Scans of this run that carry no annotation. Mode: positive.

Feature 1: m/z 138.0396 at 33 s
(133.034 0.47)
(128.951 0.04)
(120.981 0.04)
(115.024 0.14)
(110.060 0.03)
(109.065 0.02)
(102.970 0.16)
(100.024 0.04)
(97.991 0.04)
(90.948 0.06)
(84.960 1.00)
(81.070 0.03)
(67.054 0.03)
(56.965 0.46)

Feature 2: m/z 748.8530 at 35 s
(282.823 0.10)
(234.894 0.32)
(232.896 0.90)
(226.951 0.12)
(224.865 0.26)
(222.867 0.28)
(216.922 0.34)
(114.893 0.38)
(112.896 0.75)
(106.950 0.15)
(98.919 0.41)
(96.922 1.00)
(90.977 0.20)
(80.948 0.19)

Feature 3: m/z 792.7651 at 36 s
(288.768 0.08)
(232.897 0.09)
(226.951 0.09)
(218.919 0.17)
(216.923 0.27)
(208.891 0.08)
(122.924 0.07)
(114.893 0.39)
(112.896 1.00)
(98.919 0.16)
(96.922 0.38)
(90.977 0.08)
(82.945 0.07)
(80.948 0.11)

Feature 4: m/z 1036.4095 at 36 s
(572.367 0.03)
(432.690 0.03)
(332.750 0.03)
(304.744 0.03)
(302.744 0.03)
(274.791 0.05)
(272.793 0.04)
(256.820 0.06)
(254.824 0.03)
(116.891 0.10)
(114.893 0.46)
(112.896 1.00)
(98.919 0.21)
(96.922 0.43)

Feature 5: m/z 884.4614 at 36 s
(871.367 0.05)
(725.275 0.05)
(496.667 0.04)
(320.800 0.06)
(304.827 0.04)
(291.344 0.05)
(288.769 0.05)
(272.794 0.05)
(114.893 0.28)
(112.896 1.00)
(98.919 0.06)
(96.922 0.18)

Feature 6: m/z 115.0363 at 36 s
(115.037 1.00)
(87.092 0.42)
(58.065 0.81)
(56.050 0.07)

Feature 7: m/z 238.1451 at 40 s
(208.003 0.08)
(206.995 0.08)
(192.086 0.09)
(191.000 0.07)
(179.972 0.07)
(177.992 1.00)
(164.984 0.66)
(163.977 0.19)
(151.977 0.14)
(149.961 0.12)
(145.966 0.13)
(133.966 0.08)
(107.950 0.06)
(90.948 0.08)

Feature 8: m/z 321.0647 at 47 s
(247.030 0.03)
(246.980 0.45)
(229.018 1.00)
(228.980 0.70)
(228.022 0.05)
(221.012 0.03)
(211.008 0.20)
(199.008 0.19)
(172.992 0.04)
(172.952 0.05)
(154.982 0.03)
(149.012 0.07)
(136.931 0.02)
(131.001 0.02)

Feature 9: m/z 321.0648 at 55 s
(247.028 0.02)
(246.979 0.34)
(241.022 0.02)
(229.018 1.00)
(228.977 0.32)
(228.022 0.04)
(223.012 0.07)
(222.014 0.06)
(221.012 0.03)
(211.008 0.13)
(199.008 0.13)
(172.993 0.02)
(154.982 0.04)
(149.012 0.04)

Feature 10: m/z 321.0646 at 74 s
(247.030 0.02)
(246.979 0.47)
(229.018 1.00)
(228.972 0.29)
(228.023 0.03)
(211.008 0.15)
(199.008 0.13)
(172.993 0.02)
(167.022 0.01)
(164.985 0.02)
(154.982 0.04)
(149.012 0.05)
(131.001 0.02)
(81.070 0.02)

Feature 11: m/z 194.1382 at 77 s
(177.007 0.29)
(167.022 0.16)
(166.985 0.36)
(165.987 1.00)
(164.985 0.53)
(150.990 0.13)
(149.992 0.19)
(149.012 0.70)
(148.990 0.10)
(148.076 0.20)
(135.044 0.13)
(131.002 0.37)
(116.963 0.09)
(109.959 0.09)

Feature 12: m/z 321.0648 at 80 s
(247.076 0.02)
(247.030 0.02)
(246.979 0.32)
(235.076 0.02)
(229.018 1.00)
(228.972 0.19)
(228.022 0.06)
(211.008 0.12)
(199.007 0.14)
(198.012 0.02)
(172.992 0.02)
(164.985 0.02)
(154.981 0.02)
(149.013 0.06)

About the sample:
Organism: Equus quagga boehmi
Instrument: Q Exactive
Sample: material: feces; extract: 50% methanol; method: LC-MS/MS, Q Exactive, DDA
Dataset: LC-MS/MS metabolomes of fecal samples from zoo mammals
